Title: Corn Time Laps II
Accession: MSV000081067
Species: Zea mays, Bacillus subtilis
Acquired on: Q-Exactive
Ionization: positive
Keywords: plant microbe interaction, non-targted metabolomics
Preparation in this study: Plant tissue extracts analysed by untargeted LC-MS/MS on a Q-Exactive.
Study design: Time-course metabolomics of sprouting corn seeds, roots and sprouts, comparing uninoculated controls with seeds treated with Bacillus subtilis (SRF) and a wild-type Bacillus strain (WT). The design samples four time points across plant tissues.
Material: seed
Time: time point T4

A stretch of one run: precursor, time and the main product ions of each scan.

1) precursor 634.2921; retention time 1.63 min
Peak m/z,I
84.0445,5
86.0966,5
96.0444,5
180.0658,7
183.1492,5
192.0656,10
208.0600,5
210.0756,4
220.0607,5
229.1548,100
237.0867,6
244.1293,5
246.0976,4
277.0815,9
294.1080,23
309.1437,32
322.1032,36
324.1186,16
334.1032,10
342.1299,8
352.1142,28
370.1250,9
533.2239,4
545.2250,7
550.2509,28
562.2509,6
563.2352,6
580.2615,23

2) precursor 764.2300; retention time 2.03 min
Peak m/z,I
138.0550,3
166.0500,83
194.0449,100
212.0555,68
247.1109,6
361.1974,3

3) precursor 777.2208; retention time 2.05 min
Peak m/z,I
95.0492,3
110.0600,4
123.0441,4
137.0471,5
138.0550,5
153.0548,5
166.0500,87
181.0370,11
194.0449,100
196.0605,58
212.0555,37
224.0556,95
242.0659,21

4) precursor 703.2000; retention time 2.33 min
Peak m/z,I
86.0965,4
109.0286,7
127.0391,4
162.0551,100
190.0499,36
200.1031,4
208.0606,21
229.1551,4
244.1292,6
251.1364,4
270.0757,6
298.0706,4
316.0808,7
334.0914,5
364.2210,20

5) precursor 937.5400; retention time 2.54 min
Peak m/z,I
86.0967,8
145.0285,7
147.0445,20
177.0547,35
204.1022,28
233.1285,3
234.1130,23
242.1492,3
263.1386,6
292.2015,24
304.2013,4
305.1864,6
322.2138,28
451.2240,4
461.2735,7
468.2501,100
469.2540,14
470.2564,7
499.2542,8

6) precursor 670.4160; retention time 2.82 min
Peak m/z,I
86.0966,100
183.1494,50
197.1288,6
211.1443,43
214.1547,5
219.1343,6
226.1184,5
242.1502,37
298.1763,7
316.1868,73
327.2387,9
339.2035,3
355.2332,7
429.2696,5
452.2877,4
565.3688,4
670.4097,4

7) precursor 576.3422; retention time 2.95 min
Peak m/z,I
86.0966,20
119.0492,8
147.0442,12
162.0553,6
175.0392,43
183.1494,51
207.0654,100
211.1443,36
279.1697,7
280.1657,5
298.1752,4
351.1079,4
376.2236,36

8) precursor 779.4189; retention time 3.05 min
Peak m/z,I
86.0965,26
179.0813,8
192.0654,9
194.1174,6
197.1285,7
209.0920,6
220.0604,6
227.1031,5
239.1392,5
263.1389,100
275.1372,8
292.1653,14
303.1330,5
305.1494,10
320.1608,18
322.1764,23
323.1592,6
332.1596,14
333.1442,7
340.1868,18
350.1712,30
368.1822,17
376.2231,9
386.1922,6
433.2449,11
463.2547,22
481.2645,6
499.2751,8

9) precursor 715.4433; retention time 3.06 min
Peak m/z,I
86.0965,8
98.0600,7
126.0550,8
136.0757,23
195.1126,4
199.1808,5
227.1761,3
233.1285,24
261.1231,12
279.1340,6
295.1647,11
358.1760,5
376.1871,7
392.2187,12
489.2706,100

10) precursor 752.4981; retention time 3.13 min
Peak m/z,I
86.0965,41
157.0972,20
183.1494,73
185.0923,24
199.1808,18
201.1231,12
211.1443,67
227.1758,20
228.1717,4
229.1548,100
263.1397,8
270.1802,4
280.1654,34
298.1757,100
316.1868,35
324.2288,12
383.2661,4
393.2503,15
409.3201,3
411.2614,14
496.3503,7
506.3317,8
508.3141,6
524.3447,26
526.3240,59

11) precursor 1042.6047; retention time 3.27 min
Peak m/z,I
86.0966,49
157.0977,18
179.0818,8
183.1493,54
185.0924,25
207.0769,56
209.0920,28
211.1439,51
219.0769,28
227.1029,15
229.1548,100
237.0867,89
255.0977,30
273.1076,36
280.1656,19
298.1757,79
304.1643,20
316.1869,42
320.1609,58
322.1754,16
332.1601,14
350.1719,55
386.1933,15
433.2436,17
445.2462,9
463.2570,28
526.3231,95
742.4175,17

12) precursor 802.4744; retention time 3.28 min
Peak m/z,I
86.0965,10
98.0600,7
126.0549,7
136.0757,19
173.1286,10
195.1130,4
201.1233,9
233.1286,23
261.1229,14
279.1335,3
295.1649,11
296.1962,3
358.1759,5
376.1868,6
392.2181,13
489.2707,100

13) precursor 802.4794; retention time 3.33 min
Peak m/z,I
86.0964,20
110.0714,36
136.0758,23
173.1286,5
183.1494,17
201.1230,13
209.1651,3
211.1440,4
233.1281,20
251.1499,4
261.1235,12
269.1608,26
295.1649,4
322.1766,16
376.1870,6
392.2182,14
435.2608,4
489.2708,100
671.3893,4
732.5134,3
802.4828,20

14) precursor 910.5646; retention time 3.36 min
Peak m/z,I
86.0966,100
98.1323,5
108.0354,5
111.9924,6
137.0364,5
157.0972,11
159.0773,10
177.0548,23
183.1490,39
185.0918,11
211.1437,31
227.1385,9
229.1548,57
249.0415,6
272.1601,29
280.1648,7
298.1761,44
316.1859,12
367.2181,6
477.2018,7
493.5712,6
526.3220,36
537.0240,6
646.3913,12
682.4173,10
910.5700,8

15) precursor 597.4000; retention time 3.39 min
Peak m/z,I
84.0442,3
86.0966,98
120.0806,3
146.1166,4
183.1484,6
197.1299,4
207.0662,5
211.1439,5
213.1259,4
214.1527,3
242.1504,26
243.1704,100
327.2390,4
355.2303,4
356.2535,7

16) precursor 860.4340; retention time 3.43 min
Peak m/z,I
107.0492,4
145.0284,21
147.0441,21
177.0548,76
185.1328,4
203.1183,10
204.1022,68
213.1276,100
231.1385,7
234.1130,7
248.1274,3
274.1912,11
275.1751,9
292.2012,25
322.2124,9
357.1690,9
468.2493,42
842.4225,57

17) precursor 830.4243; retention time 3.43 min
Peak m/z,I
119.0493,9
147.0441,100
203.1178,14
204.1021,67
213.1275,81
218.1185,4
221.1289,3
274.1920,11
275.1756,10
292.2021,20
438.2373,16
666.3721,8
812.4130,82

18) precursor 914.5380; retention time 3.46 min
Peak m/z,I
86.0966,100
120.0810,3
157.0972,15
183.1492,42
185.0925,14
197.1293,7
201.1232,7
211.1441,35
226.1188,5
242.1498,31
263.1388,48
280.1650,9
298.1763,30
310.2124,7
311.1710,3
311.2056,4
327.2389,7
339.2030,3
350.1713,20
355.2340,6
452.2860,3
511.3222,3
539.3172,9
560.3081,33
624.4085,4
652.4045,18

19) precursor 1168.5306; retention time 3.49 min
Peak m/z,I
147.0444,100
177.0544,41
188.9563,5
204.1027,33
213.1276,29
408.8638,5
812.4080,8

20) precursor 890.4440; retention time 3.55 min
Peak m/z,I
86.0966,14
145.0286,20
148.9734,3
156.0767,4
177.0548,100
211.1460,6
213.1276,73
231.1381,4
233.1282,5
234.1127,72
248.1275,4
304.2005,4
305.1864,5
322.2126,25
357.1714,6
498.2602,30
619.0374,4
653.3611,4
696.3874,31
771.3956,5
872.4377,50

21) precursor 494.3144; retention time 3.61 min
Peak m/z,I
81.0702,4
86.0964,5
91.0544,4
95.0854,3
119.0492,13
123.0440,13
134.0603,4
136.0757,100
147.0444,13
163.1118,3
165.0548,67
182.0811,73
245.1528,4
266.0887,3
277.2164,10
278.1753,5
304.1901,3
312.1956,29
313.1788,14
330.2053,17
376.2131,17
394.2731,4
412.2886,5
447.3474,3

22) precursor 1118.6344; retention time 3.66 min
Peak m/z,I
86.0967,45
157.0969,11
183.1497,95
185.0923,7
201.1221,7
211.1444,69
221.1282,31
225.8105,5
249.1230,27
251.1391,100
269.1483,33
279.1334,48
279.1674,9
280.1654,27
287.1591,6
297.1451,8
298.1759,53
362.2081,10
376.2231,31
392.2175,25
410.2291,5
411.2645,6
463.2541,8
521.4026,5
673.3912,30
680.7753,5
786.4681,6
787.1967,5

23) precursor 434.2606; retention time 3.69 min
Peak m/z,I
81.0702,4
86.0965,14
93.0698,3
95.0855,3
99.0804,3
122.0272,9
146.1176,5
151.1117,8
269.1856,10
277.2158,39
295.2262,100

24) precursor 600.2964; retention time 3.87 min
Peak m/z,I
81.0700,4
93.0699,4
95.0854,3
107.0856,3
168.0841,5
224.1106,4
231.0439,5
242.1209,14
270.1028,6
275.2002,5
282.1519,16
333.1875,3
344.1403,8
350.2150,15
368.2253,8
384.1718,13
453.2419,100
525.2638,5
600.2957,3

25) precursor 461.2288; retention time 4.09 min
Peak m/z,I
76.9118,3
148.9977,73
150.0914,4
175.1894,3
186.9115,3
202.1077,6
240.1179,3
308.2313,4
315.2686,3
317.2087,6
335.2192,100
461.2249,37

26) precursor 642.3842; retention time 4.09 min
Peak m/z,I
87.1031,2
143.0214,2
143.0315,16
154.0832,3
196.0946,23
202.0679,2
203.8852,3
236.1246,3
271.8799,2
316.1364,35
349.2361,33
421.2544,4
480.3304,5
522.3423,25
642.3837,100

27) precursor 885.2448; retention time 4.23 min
Peak m/z,I
86.0965,8
145.0278,7
177.0542,28
222.2600,5
231.9448,6
343.0793,59
389.9771,6
486.0133,6
885.2428,100

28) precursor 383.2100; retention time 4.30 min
Peak m/z,I
195.0995,38
229.0748,32
247.0854,16
252.0705,4
253.1115,6
265.1108,26
269.1054,10
283.1210,67
315.1931,9
333.1731,19
333.2046,19
335.1899,9
351.1847,31
365.1929,5
365.2328,16
383.2085,100

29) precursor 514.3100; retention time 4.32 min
Peak m/z,I
93.0261,3
133.1293,3
187.0146,3
188.0681,15
199.1389,3
312.9346,3
349.2355,100
392.8788,3
453.3378,3
514.3134,97

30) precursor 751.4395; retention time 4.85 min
Peak m/z,I
437.1940,100
438.1977,22
439.2001,22

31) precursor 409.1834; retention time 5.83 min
Peak m/z,I
116.0529,64
172.1155,100
204.0877,20

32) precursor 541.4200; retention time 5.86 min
Peak m/z,I
86.0966,24
104.0526,6
112.8730,3
164.0741,18
192.1388,5
215.1426,4
222.1124,53
240.1231,100

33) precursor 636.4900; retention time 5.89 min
Peak m/z,I
85.0285,4
87.0441,7
91.0648,4
192.1383,5
205.1697,9
228.1742,5
244.1718,6
262.1802,8
271.1808,9
289.1904,64
290.1763,6
317.1863,82
335.1962,100
436.3721,6
489.0225,5

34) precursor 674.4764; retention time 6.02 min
Peak m/z,I
95.0859,3
193.0860,26
211.0963,6
221.0810,15
239.0914,100
257.1007,31
294.1322,5
313.1628,12
335.2198,15
391.2818,7
421.2563,6
645.2606,3

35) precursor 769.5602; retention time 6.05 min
Peak m/z,I
126.8447,3
195.0032,21
215.1427,6
242.1535,20
243.1379,12
244.1682,4
260.1645,13
261.1502,4
264.9238,3
270.1493,25
288.1595,34
289.1426,4
298.1433,4
306.1696,20
316.1538,22
334.1651,84
352.1760,100
408.2374,27
421.2598,5
449.3620,3
504.2587,3
615.2817,3

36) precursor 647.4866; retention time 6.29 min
Peak m/z,I
97.1015,1
313.2729,3
335.2188,27
367.1105,5
391.2459,15
423.1716,7
434.8832,1
479.2350,10
535.2971,14
591.3601,6
647.4908,100

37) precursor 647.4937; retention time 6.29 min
Peak m/z,I
81.0699,1
291.0785,1
313.2717,3
335.2195,22
367.1086,9
391.2466,12
423.1723,13
479.2354,17
533.3829,1
535.2974,25
591.3603,17
647.4952,100

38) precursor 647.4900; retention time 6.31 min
Peak m/z,I
221.9890,3
255.7969,3
313.2719,4
335.2190,55
367.1098,28
391.2490,28
423.1723,47
446.7436,3
479.2341,69
535.2979,100
591.3608,77

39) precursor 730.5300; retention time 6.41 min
Peak m/z,I
83.0854,5
165.0911,6
175.0761,7
193.0864,51
195.1012,32
221.0808,55
239.0918,100
257.1022,85
330.3495,5
369.2279,20
504.8999,5
514.5490,5
575.5015,5
601.5154,9
684.7678,5
730.5240,71

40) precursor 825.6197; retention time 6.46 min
Peak m/z,I
214.1601,3
242.1548,15
260.1650,14
261.1498,3
270.1483,21
288.1593,29
306.1697,26
316.1548,17
334.1648,79
352.1758,100

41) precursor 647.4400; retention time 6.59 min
Peak m/z,I
165.0542,3
172.1502,2
193.0505,3
211.0597,19
363.1781,5
384.1992,3
423.1703,10
475.3036,5
479.2342,6
518.8751,3
535.3040,15
587.4261,6
591.3571,13
647.4313,100

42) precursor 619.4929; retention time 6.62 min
Peak m/z,I
195.0997,33
235.1307,24
335.2192,95
467.9937,3
548.0895,3
619.4920,100

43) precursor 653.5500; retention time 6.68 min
Peak m/z,I
107.0491,8
150.0914,4
163.1119,14
165.1277,8
168.1021,5
190.1227,24
192.1383,45
218.1175,9
236.1284,17
264.1228,100
282.1333,66
447.3465,4

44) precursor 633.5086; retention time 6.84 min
Peak m/z,I
102.9255,2
154.8491,2
249.1461,11
283.0005,3
295.9226,2
335.2212,3
349.2352,44
611.0651,2
633.5092,100

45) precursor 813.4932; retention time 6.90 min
Peak m/z,I
81.0699,20
104.9924,21
160.9819,16
169.0565,15
279.0452,23
325.2116,20
337.2735,19
338.2751,22
339.2899,57
340.2931,64
520.0599,16
527.1821,16
533.2696,64
557.2697,100
602.5223,61

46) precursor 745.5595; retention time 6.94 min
Peak m/z,I
84.9998,4
133.1341,5
143.8760,5
194.1773,5
203.1476,6
301.1570,5
454.7389,5
521.3088,10
633.4338,23
745.5615,100

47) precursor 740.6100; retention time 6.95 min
Peak m/z,I
81.0699,6
125.0232,5
139.0746,4
149.0597,49
165.9471,4
177.0552,5
189.8049,4
193.0496,14
195.0652,5
221.0450,38
239.0554,100
255.0890,4
257.0653,35
599.5005,7

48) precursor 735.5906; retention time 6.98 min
Peak m/z,I
90.9768,4
205.1341,6
226.9521,4
233.1286,6
251.1394,9
276.7439,5
276.7744,4
279.1337,49
297.1445,17
381.2755,6
391.2591,100
409.2703,22
521.3987,26
610.1786,4
651.5269,5
735.5856,8

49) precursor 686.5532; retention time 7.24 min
Peak m/z,I
123.0797,4
141.0552,4
151.0757,29
167.0703,6
169.0498,37
169.0860,4
179.0709,6
195.0651,30
197.0809,28
223.0600,21
241.0708,100
259.0804,3
297.1327,24
315.1441,3

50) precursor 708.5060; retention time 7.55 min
Peak m/z,I
327.0776,13
383.1406,32
439.2036,55
495.2657,100
496.2692,4
497.2707,4
551.3285,56
607.3920,59
609.3982,4
640.5001,41
663.4538,47
665.4581,4

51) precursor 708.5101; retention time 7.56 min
Peak m/z,I
327.0777,12
383.1409,30
439.2037,57
495.2659,100
497.2750,3
551.3286,49
607.3915,57
640.4969,10
663.4536,41
